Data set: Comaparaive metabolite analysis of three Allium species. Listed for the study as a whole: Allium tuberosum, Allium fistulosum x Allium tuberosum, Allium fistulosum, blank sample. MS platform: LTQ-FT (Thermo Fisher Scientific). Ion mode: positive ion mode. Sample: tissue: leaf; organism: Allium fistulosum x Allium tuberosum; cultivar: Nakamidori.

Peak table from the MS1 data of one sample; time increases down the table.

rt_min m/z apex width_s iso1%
39.70 539.628 1.7e4 26 -
39.73 810.451 2.9e4 154 -
39.73 378.025 2.3e4 30 -
39.73 359.742 1.8e4 22 -
39.73 414.010 1.7e4 17 -
39.73 613.484 1.7e4 42 -
39.76 478.293 1.2e5 11 26
39.76 541.274 2.0e4 24 72
39.79 810.902 7.7e4 31 -
39.79 224.012 7.3e4 20 -
39.79 409.031 2.8e4 256 -
39.79 600.413 2.7e4 29 -
39.79 599.400 2.1e4 27 -
39.88 480.157 3.9e4 176 -
39.88 583.415 2.5e4 18 -
39.91 512.273 2.0e4 51 -
39.91 578.311 2.0e4 16 -
39.94 378.026 2.2e4 34 -
39.94 555.175 2.2e4 9 -
39.94 470.357 1.9e4 29 -
39.94 537.143 1.7e4 18 -
39.97 541.282 4.2e4 68 -
39.97 539.616 2.3e4 48 -
39.97 1147.063 2.2e4 9 -
39.97 338.109 2.1e4 78 -
40.00 142.098 2.6e4 9 -
40.03 224.012 5.0e4 7 -
40.03 269.811 2.1e4 71 -
40.03 280.248 1.8e4 41 -
40.06 558.586 3.2e4 77 -
40.06 637.380 3.0e4 7 -
40.06 1140.656 2.1e4 32 -
40.09 358.332 3.7e4 10 -
40.12 1355.078 3.1e4 8 -
40.12 241.074 1.7e4 57 -
40.19 1102.571 9.5e4 22 110
40.19 1103.323 7.0e4 23 -
40.19 1116.300 5.1e4 18 -
40.19 1488.402 4.9e4 14 -
40.19 1488.067 4.3e4 14 -
40.19 904.026 2.7e4 22 -
40.19 382.029 2.7e4 73 -
40.19 1116.803 2.6e4 35 -
40.19 1057.093 2.3e4 18 -
40.19 539.618 2.1e4 12 -
40.19 1115.800 1.8e4 16 -
40.19 359.744 1.7e4 53 -
40.19 1487.669 1.6e4 16 -
40.22 1102.821 1.1e5 20 16
40.22 1116.050 5.7e4 14 74
40.22 1129.530 3.6e4 12 -
40.22 810.874 3.0e4 21 -
40.22 1103.042 2.0e4 10 -
40.26 1487.735 4.6e4 20 -
40.26 1469.426 4.0e4 22 243
40.26 1102.321 3.4e4 22 -
40.26 1102.790 2.4e4 16 -
40.26 556.173 1.8e4 31 -
40.26 810.843 1.8e4 152 -
40.26 1102.663 1.7e4 20 -
40.29 1469.695 2.6e4 16 136
40.29 1471.433 2.2e4 20 -
40.29 702.214 2.1e4 88 -
40.33 224.012 6.7e4 19 -
40.33 465.127 4.2e4 88 -
40.33 376.032 3.2e4 74 -
40.33 551.425 3.0e4 50 -
40.33 1488.333 1.6e4 18 -
40.36 615.405 3.3e4 24 41
40.36 470.358 1.9e4 56 -
40.39 1129.781 3.7e4 23 -
40.39 610.306 2.0e4 36 -
40.42 381.036 4.8e4 406 -
40.42 625.277 2.1e4 23 -
40.42 415.017 1.6e4 13 -
40.42 537.142 1.5e4 11 -
40.45 558.921 2.6e4 22 -
40.45 785.588 1.6e4 18 -
40.48 378.039 4.7e4 25 -
40.48 489.037 2.7e4 44 -
40.48 812.420 2.1e4 97 -
40.48 578.312 1.9e4 39 -
40.48 343.266 1.5e4 19 -
40.51 235.183 5.1e4 7 -
40.51 249.206 3.3e4 80 -
40.51 1120.727 1.9e4 15 -
40.51 541.616 1.5e4 11 -
40.54 469.354 5.4e4 203 -
40.54 810.382 4.1e4 115 53
40.54 611.168 4.1e4 139 -
40.58 391.109 5.5e4 58 -
40.58 253.086 3.3e4 51 -
40.58 810.873 2.7e4 26 -
40.58 539.625 2.7e4 20 -
40.58 142.098 2.0e4 40 -
40.58 391.285 1.5e4 49 -
40.61 224.012 6.5e4 42 -
40.61 541.282 4.3e4 7 -
40.61 389.116 3.6e4 158 -
40.64 379.039 1.0e5 163 -
